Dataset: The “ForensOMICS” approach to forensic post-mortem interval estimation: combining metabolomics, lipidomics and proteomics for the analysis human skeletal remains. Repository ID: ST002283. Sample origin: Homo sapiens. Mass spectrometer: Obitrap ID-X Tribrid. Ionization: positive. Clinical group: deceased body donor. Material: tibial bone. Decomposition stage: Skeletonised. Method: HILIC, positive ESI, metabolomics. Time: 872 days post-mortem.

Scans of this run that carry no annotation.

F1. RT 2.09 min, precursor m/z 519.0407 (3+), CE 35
(133.0855 | 100)
(173.4610 | 75)
(177.1116 | 47)
(199.1248 | 20)
(206.7095 | 12)
(221.1379 | 54)
(243.1503 | 12)
(275.3539 | 13)
(277.2155 | 56)
(278.2202 | 14)
(286.9082 | 12)
(295.2262 | 49)
(296.2293 | 20)
(300.5287 | 13)
(309.1903 | 19)
(326.6164 | 16)
(366.2929 | 13)
(396.0849 | 13)
(501.3736 | 18)
(546.8395 | 13)
(728.6669 | 13)
(1182.1570 | 14)

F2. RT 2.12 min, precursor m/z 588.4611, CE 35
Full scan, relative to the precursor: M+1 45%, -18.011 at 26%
(552.4397 | 5)
(570.4501 | 100)
(588.4606 | 95)

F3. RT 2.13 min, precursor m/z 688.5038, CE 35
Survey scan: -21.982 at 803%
(81.0696 | 4)
(83.0852 | 2)
(87.0437 | 4)
(89.0593 | 4)
(103.0386 | 3)
(133.0855 | 3)
(135.1163 | 2)
(173.1169 | 3)
(211.1323 | 2)
(277.2162 | 3)
(279.2313 | 7)
(280.2340 | 4)
(293.2104 | 7)
(295.2266 | 2)
(297.2413 | 6)
(311.2209 | 6)
(338.2673 | 4)
(355.2448 | 99)
(356.2483 | 100)

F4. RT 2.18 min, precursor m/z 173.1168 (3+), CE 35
(71.0488 | 3)
(81.0695 | 17)
(83.0852 | 9)
(85.0644 | 3)
(91.0538 | 5)
(93.0694 | 3)
(95.0851 | 5)
(107.0851 | 3)
(109.1007 | 100)
(111.0800 | 4)
(119.0851 | 7)
(137.0955 | 4)
(155.1062 | 15)
(173.1167 | 22)

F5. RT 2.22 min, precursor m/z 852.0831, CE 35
(95.0853 | 28)
(128.9057 | 43)
(133.0856 | 49)
(145.1140 | 48)
(178.9729 | 52)
(210.1658 | 62)
(227.1424 | 64)
(328.3610 | 62)
(358.0463 | 62)
(431.9981 | 56)
(438.9111 | 69)
(620.6821 | 68)
(620.7416 | 100)
(714.5699 | 73)

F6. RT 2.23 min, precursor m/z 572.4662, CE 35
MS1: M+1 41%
(358.2729 | 1)
(554.4550 | 3)
(572.4651 | 100)

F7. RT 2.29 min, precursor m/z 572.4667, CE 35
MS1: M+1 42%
(89.0594 | 1)
(554.4550 | 5)
(572.4656 | 100)

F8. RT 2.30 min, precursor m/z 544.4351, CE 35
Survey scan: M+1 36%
(526.4242 | 3)
(544.4348 | 100)

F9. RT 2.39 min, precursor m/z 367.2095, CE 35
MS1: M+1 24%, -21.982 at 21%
(69.0444 | 1)
(70.0649 | 1)
(79.1118 | 1)
(99.1034 | 1)
(112.9284 | 1)
(254.1058 | 1)
(349.1966 | 2)
(367.2087 | 100)

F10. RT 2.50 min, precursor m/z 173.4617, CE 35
(67.0539 | 78)
(105.0974 | 53)
(109.1008 | 100)
(120.0850 | 59)
(120.1168 | 57)

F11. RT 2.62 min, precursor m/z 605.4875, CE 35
(288.1942 | 45)
(289.1987 | 6)
(292.2253 | 8)
(300.2879 | 43)
(306.2046 | 100)
(309.2525 | 9)
(332.2563 | 19)
(333.2599 | 24)
(360.2518 | 48)
(361.2549 | 67)
(414.3339 | 15)
(415.3380 | 36)
(432.3441 | 16)
(433.3483 | 41)
(469.3473 | 9)
(486.3557 | 15)
(487.3588 | 69)
(504.3674 | 7)
(505.3693 | 49)
(587.4458 | 27)

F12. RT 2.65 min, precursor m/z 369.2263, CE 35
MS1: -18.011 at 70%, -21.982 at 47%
(67.0541 | 5)
(70.0648 | 5)
(81.0696 | 10)
(95.0854 | 7)
(105.0690 | 5)
(107.0852 | 5)
(107.9761 | 4)
(109.0648 | 4)
(369.2249 | 100)

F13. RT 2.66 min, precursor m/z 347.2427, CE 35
(60.0442 | 83)
(62.0861 | 37)
(67.0539 | 41)
(69.0697 | 57)
(75.0258 | 60)
(81.0695 | 63)
(84.0805 | 55)
(86.0963 | 74)
(93.0364 | 87)
(95.0852 | 46)
(130.0334 | 40)
(205.9810 | 43)
(224.2287 | 47)
(275.2005 | 100)
(293.2116 | 51)
(330.2783 | 66)

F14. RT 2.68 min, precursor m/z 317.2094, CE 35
(86.0959 | 30)
(188.1300 | 28)
(202.1466 | 30)
(271.1793 | 50)
(299.1752 | 72)
(299.2106 | 100)

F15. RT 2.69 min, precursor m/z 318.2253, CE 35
(87.9620 | 14)
(133.9302 | 14)
(138.0903 | 14)
(153.8974 | 14)
(189.7781 | 15)
(220.1245 | 16)
(241.1817 | 15)
(264.8017 | 13)
(269.8938 | 14)
(300.2153 | 15)
(318.2250 | 100)

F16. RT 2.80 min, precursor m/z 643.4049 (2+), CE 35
(133.0853 | 100)
(134.0888 | 7)
(147.3623 | 6)
(173.4626 | 7)
(177.1115 | 50)
(199.1245 | 20)
(221.1378 | 36)
(243.1503 | 9)
(265.1636 | 9)
(283.1744 | 7)
(309.1896 | 11)
(353.2161 | 9)
(626.3766 | 8)
(634.8893 | 7)
(635.3938 | 12)
(828.5145 | 7)
(872.5389 | 7)
(899.5425 | 6)
(960.5933 | 9)
(1004.6201 | 10)
(1048.6489 | 7)
(1049.6431 | 7)

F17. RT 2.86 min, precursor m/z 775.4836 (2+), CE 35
(131.0698 | 12)
(133.0854 | 100)
(134.0887 | 7)
(173.4576 | 11)
(175.0961 | 7)
(177.1116 | 48)
(199.1246 | 17)
(221.1378 | 30)
(229.6515 | 8)
(243.1512 | 9)
(251.6642 | 8)
(283.1744 | 8)
(309.1895 | 8)
(353.2166 | 7)
(767.4705 | 8)
(775.4846 | 12)
(1004.6251 | 7)
(1180.7228 | 8)
(1224.7526 | 10)
(1225.7515 | 8)
(1268.7750 | 8)
(1313.8035 | 8)

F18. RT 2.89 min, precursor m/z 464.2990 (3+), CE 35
(133.0852 | 4)
(147.3341 | 2)
(147.3526 | 2)
(147.3625 | 2)
(147.3725 | 1)
(173.4606 | 2)
(177.1114 | 2)
(205.2892 | 1)
(233.1999 | 1)
(248.0158 | 1)
(285.2573 | 1)
(354.7997 | 1)
(365.0757 | 1)
(428.2766 | 1)
(446.2882 | 6)
(447.4037 | 4)
(464.2991 | 100)
(509.9435 | 1)
(640.5551 | 2)
(802.5715 | 1)
(821.4214 | 1)
(1352.6099 | 1)

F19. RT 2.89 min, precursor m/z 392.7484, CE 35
(84.9576 | 52)
(151.0962 | 62)
(244.1932 | 65)
(325.6505 | 62)
(356.2223 | 66)
(375.2640 | 100)
(376.1331 | 57)
(385.9264 | 58)

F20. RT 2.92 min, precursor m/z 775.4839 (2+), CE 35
(131.0701 | 8)
(133.0854 | 100)
(173.4617 | 26)
(175.0957 | 10)
(177.1116 | 42)
(199.1246 | 9)
(207.6379 | 7)
(221.1376 | 22)
(283.1749 | 12)
(308.6700 | 7)
(309.1898 | 8)
(446.6552 | 6)
(557.1850 | 6)
(572.1145 | 7)
(767.4714 | 14)
(775.4871 | 12)
(1005.6141 | 8)
(1028.0432 | 7)
(1163.6949 | 7)
(1224.7419 | 8)
(1269.7897 | 10)
(1312.7910 | 8)

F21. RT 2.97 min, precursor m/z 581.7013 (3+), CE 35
(161.7029 | 11)
(173.4567 | 100)
(173.4659 | 25)
(177.1119 | 33)
(188.0465 | 11)
(199.1237 | 14)
(213.9470 | 12)
(221.1372 | 16)
(322.9725 | 13)
(367.3909 | 13)
(369.8834 | 12)
(386.0600 | 12)
(517.7452 | 13)
(747.0966 | 13)
(795.4409 | 14)
(831.9571 | 18)
(855.7667 | 13)
(872.3480 | 15)
(992.9986 | 15)
(1000.4963 | 14)
(1156.9437 | 14)
(1259.1696 | 14)

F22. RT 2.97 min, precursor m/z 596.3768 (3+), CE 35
(152.6309 | 7)
(163.9772 | 7)
(173.4533 | 30)
(173.4629 | 100)
(177.1115 | 14)
(177.9632 | 8)
(218.9572 | 10)
(226.1410 | 10)
(322.4750 | 9)
(384.6093 | 10)
(634.1196 | 10)
(1093.6018 | 11)
(1577.8490 | 10)

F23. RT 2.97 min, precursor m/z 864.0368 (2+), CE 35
(154.5170 | 7)
(173.0438 | 8)
(173.4580 | 100)
(173.4669 | 21)
(177.1117 | 10)
(183.2630 | 8)
(213.8962 | 8)
(219.5389 | 8)
(285.2461 | 11)
(336.2688 | 10)
(908.8213 | 10)
(1038.0455 | 10)

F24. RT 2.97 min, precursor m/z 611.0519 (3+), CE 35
(147.3348 | 33)
(147.3439 | 63)
(147.3520 | 61)
(147.3619 | 83)
(147.3696 | 44)
(147.3882 | 35)
(173.4595 | 81)
(177.1116 | 100)
(182.0543 | 34)
(199.1243 | 48)
(221.1374 | 46)
(277.6898 | 38)
(297.2167 | 73)
(400.0813 | 39)
(414.3150 | 41)
(504.4502 | 50)
(1092.6322 | 47)
(1469.9877 | 45)

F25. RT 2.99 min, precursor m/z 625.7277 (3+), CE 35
(151.1787 | 8)
(151.1861 | 7)
(154.6854 | 7)
(173.4592 | 100)
(177.1117 | 36)
(178.9999 | 7)
(180.1394 | 7)
(199.1242 | 18)
(221.1382 | 30)
(229.5310 | 9)
(243.1518 | 10)
(265.1630 | 10)
(268.9302 | 9)
(299.7569 | 9)
(335.5730 | 9)
(336.3454 | 9)
(501.8694 | 9)
(539.5190 | 10)
(901.8707 | 11)
(1342.5176 | 10)
(1517.4591 | 9)
(1540.0240 | 9)

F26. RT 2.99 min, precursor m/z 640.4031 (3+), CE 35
(173.4566 | 35)
(173.4637 | 21)
(177.1116 | 100)
(199.1253 | 39)
(210.5453 | 23)
(216.2531 | 17)
(221.1377 | 78)
(221.6660 | 17)
(242.5141 | 17)
(243.1512 | 28)
(251.6644 | 24)
(285.5139 | 24)
(287.5072 | 19)
(328.2474 | 34)
(371.9774 | 18)
(393.6507 | 18)
(623.5087 | 39)
(814.4388 | 21)
(1056.9852 | 23)
(1883.4175 | 23)

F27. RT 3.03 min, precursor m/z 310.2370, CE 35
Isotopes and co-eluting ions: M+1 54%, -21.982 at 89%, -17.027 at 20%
(59.0490 | 5)
(67.0540 | 7)
(70.0650 | 8)
(72.0805 | 14)
(80.0018 | 5)
(81.0697 | 8)
(94.0651 | 6)
(95.0853 | 12)
(100.9630 | 5)
(101.0595 | 7)
(109.1009 | 7)
(135.9665 | 5)
(140.1065 | 6)
(146.8725 | 5)
(155.1085 | 5)
(158.1168 | 12)
(179.1175 | 6)
(236.1389 | 7)
(236.8365 | 5)
(252.1957 | 11)
(268.2264 | 10)
(310.2371 | 100)

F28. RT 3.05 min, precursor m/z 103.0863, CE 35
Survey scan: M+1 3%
(86.0597 | 100)

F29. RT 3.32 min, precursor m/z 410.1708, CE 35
(74.0322 | 34)
(109.8851 | 34)
(120.0802 | 100)
(153.9359 | 39)
(175.9006 | 45)
(203.0816 | 76)
(208.1224 | 40)
(245.0913 | 79)
(263.1737 | 34)
(410.1649 | 79)

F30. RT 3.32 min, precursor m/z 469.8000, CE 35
(78.0693 | 39)
(89.0595 | 100)
(95.0852 | 42)
(105.0693 | 56)
(123.0550 | 71)
(133.0853 | 56)
(135.1070 | 35)
(166.8760 | 36)
(173.7968 | 51)
(220.0513 | 44)
(306.7595 | 39)
(381.6553 | 45)

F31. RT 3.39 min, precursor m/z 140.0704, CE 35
(57.9346 | 53)
(66.9794 | 27)
(70.0648 | 39)
(116.9717 | 38)
(122.0597 | 100)
(140.0701 | 33)

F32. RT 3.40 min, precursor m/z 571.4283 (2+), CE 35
(133.0854 | 100)
(134.0888 | 18)
(147.3416 | 23)
(147.3512 | 34)
(147.3610 | 33)
(147.3701 | 18)
(177.1118 | 58)
(196.3629 | 18)
(221.1376 | 32)
(261.2637 | 19)
(278.3570 | 17)
(352.4000 | 20)
(382.0022 | 21)
(410.1804 | 25)
(428.7633 | 24)
(498.7750 | 20)
(578.9565 | 22)
(819.1050 | 20)
(849.0618 | 21)
(867.8273 | 20)
(875.6072 | 21)
(949.1965 | 23)

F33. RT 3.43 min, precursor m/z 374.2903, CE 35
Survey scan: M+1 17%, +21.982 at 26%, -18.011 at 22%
(73.0581 | 20)
(131.8221 | 21)
(187.9581 | 21)
(374.2903 | 100)

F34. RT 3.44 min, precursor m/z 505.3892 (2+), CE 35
(117.0908 | 11)
(127.9625 | 9)
(133.0855 | 41)
(137.5036 | 9)
(140.5569 | 9)
(143.4352 | 11)
(153.0719 | 9)
(155.2455 | 10)
(173.4592 | 100)
(177.1117 | 24)
(184.7697 | 11)
(188.1607 | 11)
(221.1382 | 18)
(253.4168 | 13)
(296.0346 | 12)
(362.2213 | 18)
(371.2429 | 12)
(503.3056 | 13)
(547.3293 | 21)
(597.6367 | 11)
(613.7991 | 12)
(712.8065 | 12)

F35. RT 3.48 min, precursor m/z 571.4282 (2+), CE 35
(130.5137 | 16)
(133.0854 | 100)
(147.3306 | 18)
(147.3396 | 27)
(147.3498 | 33)
(147.3603 | 34)
(147.3698 | 26)
(150.2624 | 17)
(155.8697 | 16)
(173.4597 | 52)
(177.1115 | 42)
(221.1378 | 33)
(221.6394 | 19)
(223.3783 | 21)
(313.7622 | 17)
(359.6227 | 19)
(368.3252 | 20)
(377.0898 | 20)
(505.7660 | 22)
(609.3254 | 19)
(689.3989 | 26)
(702.2514 | 24)

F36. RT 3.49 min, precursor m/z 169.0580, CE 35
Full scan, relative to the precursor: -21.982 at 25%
(53.3575 | 51)
(62.9031 | 53)
(66.3952 | 58)
(69.1555 | 54)
(70.0648 | 61)
(74.6928 | 52)
(84.5909 | 53)
(89.1656 | 59)
(96.6815 | 50)
(97.7357 | 54)
(150.7786 | 52)
(169.0580 | 100)

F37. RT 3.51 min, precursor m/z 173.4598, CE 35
(54.8724 | 30)
(60.6856 | 25)
(62.4528 | 23)
(63.7913 | 23)
(71.5570 | 25)
(77.7739 | 25)
(83.5471 | 29)
(109.2468 | 29)
(115.2893 | 24)
(115.5650 | 25)
(130.0910 | 25)
(134.3777 | 29)
(148.3612 | 30)
(170.8539 | 25)
(173.4622 | 100)

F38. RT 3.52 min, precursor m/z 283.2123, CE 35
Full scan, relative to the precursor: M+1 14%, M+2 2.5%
(70.0648 | 100)
(112.0865 | 29)
(283.2122 | 6)

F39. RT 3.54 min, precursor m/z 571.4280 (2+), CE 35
(133.0853 | 100)
(136.0056 | 16)
(167.1717 | 19)
(173.4607 | 100)
(177.1116 | 28)
(181.5951 | 17)
(207.8751 | 21)
(221.1382 | 36)
(221.6382 | 32)
(224.4877 | 20)
(233.8722 | 20)
(261.1326 | 23)
(308.8437 | 19)
(352.5596 | 20)
(363.1300 | 24)
(428.7652 | 21)
(567.2708 | 25)
(660.6226 | 24)
(667.8321 | 26)
(933.8519 | 22)
(945.8398 | 23)
(1142.4668 | 23)

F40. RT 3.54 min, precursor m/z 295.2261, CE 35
(57.0696 | 48)
(67.0539 | 59)
(70.0650 | 51)
(81.0696 | 100)
(95.0851 | 63)
(183.1372 | 72)
(279.2315 | 57)

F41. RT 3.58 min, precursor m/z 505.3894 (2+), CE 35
(107.0317 | 13)
(113.0174 | 17)
(122.0935 | 12)
(128.2201 | 14)
(132.6943 | 16)
(133.0855 | 100)
(143.4083 | 16)
(152.0067 | 19)
(154.6266 | 14)
(173.1205 | 15)
(173.4576 | 77)
(177.1115 | 77)
(179.1555 | 18)
(183.7689 | 18)
(214.0443 | 17)
(303.6567 | 18)
(318.1946 | 19)
(362.2224 | 43)
(371.7956 | 21)
(397.5743 | 23)
(503.3079 | 22)
(547.3384 | 24)

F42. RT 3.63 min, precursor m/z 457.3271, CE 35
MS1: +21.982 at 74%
(84.0803 | 9)
(86.0962 | 11)
(171.1125 | 18)
(172.8275 | 10)
(195.7967 | 8)
(211.1323 | 8)
(254.1128 | 29)
(353.1811 | 14)
(390.8447 | 8)
(457.3269 | 100)

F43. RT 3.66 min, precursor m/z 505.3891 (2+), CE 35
(101.1494 | 11)
(103.9017 | 11)
(105.8623 | 11)
(110.2688 | 9)
(113.9410 | 11)
(118.6749 | 11)
(133.0854 | 84)
(154.6081 | 13)
(173.4577 | 100)
(177.1116 | 42)
(315.2295 | 17)
(355.3369 | 20)
(362.2203 | 23)
(397.8563 | 16)
(447.3661 | 18)
(522.5155 | 18)
(805.5702 | 18)
(814.3518 | 21)

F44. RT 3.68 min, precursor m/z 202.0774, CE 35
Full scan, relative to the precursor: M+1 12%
(89.9426 | 3)
(110.0961 | 3)
(143.0726 | 10)
(202.0771 | 100)

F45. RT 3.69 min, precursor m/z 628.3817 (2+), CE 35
(119.6753 | 8)
(122.9227 | 7)
(126.4791 | 6)
(126.8807 | 6)
(133.0855 | 25)
(133.4225 | 8)
(133.8363 | 6)
(173.4606 | 100)
(195.0622 | 10)
(298.5795 | 10)
(311.0656 | 10)
(318.7899 | 13)
(362.0826 | 11)
(363.7892 | 40)
(381.8004 | 33)
(415.2556 | 11)
(430.7668 | 8)
(476.8362 | 35)
(490.8644 | 16)
(494.8476 | 37)
(891.9945 | 11)
(1071.6772 | 9)

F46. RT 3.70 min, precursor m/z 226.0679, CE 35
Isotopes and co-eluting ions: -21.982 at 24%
(53.9582 | 20)
(70.0647 | 27)
(226.0680 | 100)

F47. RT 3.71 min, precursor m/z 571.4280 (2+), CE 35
(109.9034 | 14)
(112.4431 | 13)
(116.8530 | 16)
(132.8843 | 17)
(133.0854 | 100)
(163.9671 | 18)
(173.4557 | 88)
(173.4649 | 40)
(177.1111 | 31)
(207.4754 | 21)
(215.7625 | 18)
(221.1376 | 38)
(229.4404 | 21)
(275.6635 | 23)
(311.6765 | 22)
(365.0646 | 21)
(454.5441 | 21)
(731.0698 | 22)

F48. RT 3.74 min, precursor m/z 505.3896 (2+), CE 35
(133.0853 | 100)
(146.8363 | 19)
(167.7543 | 19)
(173.4613 | 82)
(177.1118 | 39)
(197.8941 | 16)
(199.1243 | 34)
(200.2820 | 20)
(209.9104 | 20)
(210.4436 | 17)
(221.1368 | 23)
(291.1653 | 19)
(298.1016 | 19)
(313.5493 | 21)
(362.2204 | 29)
(405.4529 | 22)
(452.9747 | 21)
(453.3247 | 22)
(459.2840 | 19)
(658.9494 | 23)
(690.2222 | 23)
(848.9825 | 23)

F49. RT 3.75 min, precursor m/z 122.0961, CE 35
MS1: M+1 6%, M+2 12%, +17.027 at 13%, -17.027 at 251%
(77.0382 | 3)
(79.0539 | 15)
(95.0487 | 15)
(103.0538 | 13)
(105.0443 | 2)
(105.0695 | 100)
(122.0959 | 2)

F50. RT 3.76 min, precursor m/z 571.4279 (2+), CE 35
(131.0695 | 14)
(133.0855 | 83)
(134.0888 | 17)
(143.6345 | 12)
(147.3736 | 13)
(148.9544 | 13)
(150.1606 | 12)
(173.4607 | 100)
(177.1116 | 48)
(185.9590 | 14)
(197.3395 | 16)
(209.2586 | 15)
(221.1379 | 20)
(221.6393 | 16)
(264.1370 | 15)
(296.2441 | 18)
(302.2639 | 14)
(459.2828 | 17)
(506.9884 | 15)
(563.4133 | 19)
(622.1476 | 21)
(861.6696 | 19)

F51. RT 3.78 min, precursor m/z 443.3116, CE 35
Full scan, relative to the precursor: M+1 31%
(72.0805 | 11)
(83.0853 | 5)
(117.0904 | 9)
(140.0699 | 9)
(151.1116 | 6)
(157.0965 | 7)
(189.0241 | 5)
(193.1219 | 12)
(211.1322 | 16)
(309.1092 | 4)
(405.2733 | 5)
(425.3024 | 8)
(443.3116 | 100)

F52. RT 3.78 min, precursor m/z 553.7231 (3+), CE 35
(143.6768 | 8)
(145.0423 | 9)
(158.9703 | 9)
(173.0211 | 9)
(173.4589 | 100)
(182.9611 | 8)
(183.9000 | 8)
(191.5336 | 10)
(229.5049 | 9)
(268.5751 | 10)
(283.6972 | 11)
(284.5672 | 10)
(299.0627 | 11)
(301.7153 | 10)
(301.7677 | 11)
(355.0692 | 18)
(371.1018 | 13)
(486.3767 | 11)
(504.0482 | 10)
(507.9519 | 13)
(591.0637 | 11)
(906.9372 | 11)

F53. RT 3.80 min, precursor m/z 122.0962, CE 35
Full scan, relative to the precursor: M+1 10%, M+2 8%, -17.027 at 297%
(77.0383 | 2)
(79.0539 | 16)
(95.0488 | 16)
(103.0539 | 13)
(105.0695 | 100)

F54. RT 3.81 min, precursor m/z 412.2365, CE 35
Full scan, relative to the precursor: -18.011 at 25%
(67.0539 | 35)
(72.9579 | 31)
(87.0438 | 60)
(95.0851 | 43)
(180.1539 | 32)
(184.0235 | 28)
(220.2582 | 25)
(277.2150 | 37)
(279.2312 | 100)
(359.1880 | 37)
(379.2413 | 30)

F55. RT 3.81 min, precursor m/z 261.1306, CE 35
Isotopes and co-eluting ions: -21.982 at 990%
(104.0478 | 55)
(120.0046 | 59)
(128.8343 | 50)
(134.9367 | 47)
(261.1302 | 100)

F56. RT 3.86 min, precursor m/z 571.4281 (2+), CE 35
(117.0906 | 28)
(122.4003 | 19)
(129.9446 | 21)
(133.0854 | 100)
(134.1563 | 28)
(136.0900 | 19)
(151.5545 | 21)
(173.3912 | 22)
(173.4563 | 63)
(173.4640 | 31)
(175.0304 | 21)
(177.1116 | 56)
(199.1251 | 29)
(202.0225 | 23)
(213.5689 | 23)
(221.1374 | 46)
(222.8163 | 22)
(330.4868 | 25)
(391.1887 | 26)
(455.2265 | 26)
(490.0569 | 30)
(522.5569 | 31)

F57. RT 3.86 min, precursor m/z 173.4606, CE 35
(53.1672 | 8)
(54.7822 | 8)
(60.2375 | 10)
(63.8722 | 8)
(68.1778 | 9)
(68.7928 | 8)
(75.3061 | 8)
(75.8167 | 8)
(75.9799 | 8)
(76.6832 | 9)
(84.2892 | 8)
(88.1422 | 9)
(90.3262 | 8)
(122.2741 | 9)
(146.4916 | 9)
(154.2268 | 8)
(173.4599 | 100)

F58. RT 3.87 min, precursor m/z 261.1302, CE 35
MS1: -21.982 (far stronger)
(57.9606 | 65)
(65.0124 | 93)
(128.1048 | 68)
(156.9164 | 69)
(217.8532 | 85)
(261.1284 | 100)

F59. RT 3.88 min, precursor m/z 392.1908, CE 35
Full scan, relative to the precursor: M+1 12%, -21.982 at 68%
(143.9879 | 2)
(301.2284 | 2)
(347.1687 | 3)
(374.1793 | 6)
(392.1902 | 100)

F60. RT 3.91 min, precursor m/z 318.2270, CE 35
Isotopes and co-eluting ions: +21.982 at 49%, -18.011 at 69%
(66.0141 | 20)
(68.9688 | 18)
(96.9513 | 21)
(115.9870 | 18)
(136.0840 | 20)
(240.1949 | 56)
(253.9468 | 16)
(258.2057 | 37)
(295.0363 | 18)
(303.2912 | 19)
(318.2273 | 100)

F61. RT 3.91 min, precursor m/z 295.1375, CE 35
(60.8858 | 50)
(67.0540 | 54)
(95.0854 | 64)
(107.0855 | 65)
(109.0641 | 58)
(111.0807 | 48)
(188.0638 | 54)
(277.2154 | 74)
(295.1379 | 100)

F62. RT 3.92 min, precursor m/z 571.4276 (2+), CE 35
(117.0906 | 20)
(118.7886 | 18)
(133.0854 | 100)
(147.3441 | 29)
(147.3531 | 41)
(147.3630 | 32)
(147.3739 | 23)
(147.3811 | 18)
(154.6863 | 17)
(166.8633 | 17)
(173.4568 | 34)
(173.4639 | 31)
(177.1115 | 57)
(186.0601 | 20)
(195.3901 | 24)
(221.1375 | 41)
(242.0847 | 21)
(288.0546 | 26)
(315.7075 | 21)
(399.8984 | 23)
(493.0074 | 23)
(974.1119 | 27)

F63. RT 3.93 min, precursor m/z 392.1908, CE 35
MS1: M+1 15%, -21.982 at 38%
(93.0040 | 2)
(103.0491 | 2)
(140.1678 | 3)
(208.1051 | 2)
(217.8973 | 2)
(231.1618 | 2)
(374.1790 | 3)
(392.1901 | 100)
